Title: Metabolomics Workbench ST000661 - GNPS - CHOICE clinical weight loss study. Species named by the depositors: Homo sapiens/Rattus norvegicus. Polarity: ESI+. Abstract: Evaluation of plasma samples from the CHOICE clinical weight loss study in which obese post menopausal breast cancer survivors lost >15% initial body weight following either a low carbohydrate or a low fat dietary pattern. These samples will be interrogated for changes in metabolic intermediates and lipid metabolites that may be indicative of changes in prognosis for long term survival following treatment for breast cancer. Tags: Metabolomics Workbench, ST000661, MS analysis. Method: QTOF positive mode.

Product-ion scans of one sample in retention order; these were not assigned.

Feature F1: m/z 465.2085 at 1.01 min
59.0625;21%
175.0135;3%
175.0238;9%
183.0822;12%
195.0362;22%
293.0381;4%
339.0001;4%
349.0968;100%
349.1239;13%
365.1489;13%
385.2887;40%
405.1277;9%
405.1628;46%
447.1786;19%
449.1585;10%

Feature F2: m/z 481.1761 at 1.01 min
83.0530;4%
113.0011;2%
133.1039;1%
134.9779;1%
195.0409;17%
313.1225;6%
313.1357;1%
369.0583;5%
369.1814;2%
425.1151;42%
481.1762;100%

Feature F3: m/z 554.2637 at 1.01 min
195.0386;7%
313.1229;3%
425.1131;24%
481.1760;100%
513.1750;2%
537.2449;14%
554.2643;8%

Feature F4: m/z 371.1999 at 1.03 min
59.0656;12%
116.9685;59%
118.9835;7%
159.0161;7%
175.0157;56%
184.8563;9%
195.0353;100%
231.0775;8%
231.0855;4%
259.0730;13%
264.2395;4%
268.2634;44%
268.9581;7%
293.1877;11%
310.9989;26%
315.1382;92%
329.0018;23%
335.2939;6%
353.0421;11%
353.3030;5%
354.2709;4%
371.1998;78%

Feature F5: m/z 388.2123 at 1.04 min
59.0651;4%
91.0592;4%
126.0370;2%
129.0591;8%
153.0725;5%
163.0739;11%
165.1629;5%
173.0873;3%
175.0189;26%
195.0381;6%
259.0672;14%
285.1128;7%
315.1363;100%
335.2963;16%
370.2175;2%
370.2433;4%
371.1989;85%
371.2227;7%
371.2339;6%
371.3067;6%
388.2151;56%

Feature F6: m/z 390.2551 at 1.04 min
116.9687;43%
117.9724;23%
134.9780;8%
134.9882;2%
135.9820;2%
136.0007;2%
152.9932;4%
195.0358;100%
196.0397;95%
255.1485;6%
269.9660;3%
289.1535;4%
316.2036;2%
330.0116;4%
348.2169;3%
358.2286;11%
372.0575;38%
372.2940;3%
390.2547;50%

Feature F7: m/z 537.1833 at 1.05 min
116.9655;10%
195.0362;100%
259.0668;3%
393.0827;7%
394.0905;8%
449.1494;10%
450.1557;12%
477.1434;6%
481.1630;8%
481.1797;2%
537.1812;19%

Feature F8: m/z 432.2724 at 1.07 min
116.9710;16%
135.0797;51%
163.0758;16%
191.1066;100%
191.1288;4%
195.0333;49%
195.0450;13%
196.0385;41%
209.1205;18%
237.0823;41%
237.1041;5%
237.2301;38%
238.0855;85%
238.2285;29%
239.0687;70%
265.1784;91%
284.1680;10%
285.0795;42%
341.1343;51%
390.9751;58%
415.2595;19%
415.2724;13%

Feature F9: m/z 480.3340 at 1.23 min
57.0747;1%
59.0649;2%
71.0885;3%
85.1041;5%
89.0608;6%
133.0852;3%
337.2710;5%
379.1499;5%
420.1806;3%
446.8665;3%
471.8152;39%
478.3298;41%
480.3272;100%

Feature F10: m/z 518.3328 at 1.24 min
89.0588;5%
89.0674;11%
104.1099;7%
184.0750;18%
195.0346;13%
421.3545;79%
435.2538;15%
438.3779;58%
501.2562;16%
518.3290;100%

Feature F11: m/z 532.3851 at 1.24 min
57.0723;1%
89.0615;4%
121.0664;4%
125.0020;2%
133.0867;4%
140.0744;1%
147.0800;1%
165.0905;6%
177.1112;2%
184.0730;11%
212.1775;1%
233.1885;5%
233.1964;1%
259.2060;1%
277.2150;7%
321.2469;2%
403.2300;6%
412.2766;3%
412.3152;1%
514.3594;3%
515.3618;29%
532.3830;100%

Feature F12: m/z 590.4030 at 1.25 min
89.0615;7%
104.1081;6%
133.0862;6%
146.9825;6%
177.1152;7%
354.0234;10%
355.0295;26%
372.0472;7%
385.2594;12%
395.0851;6%
395.3199;21%
396.0794;7%
396.2592;6%
396.3160;61%
427.3008;15%
441.3174;6%
487.2081;6%
530.4050;9%
531.2502;93%
531.2858;7%
581.8850;22%
590.3957;100%
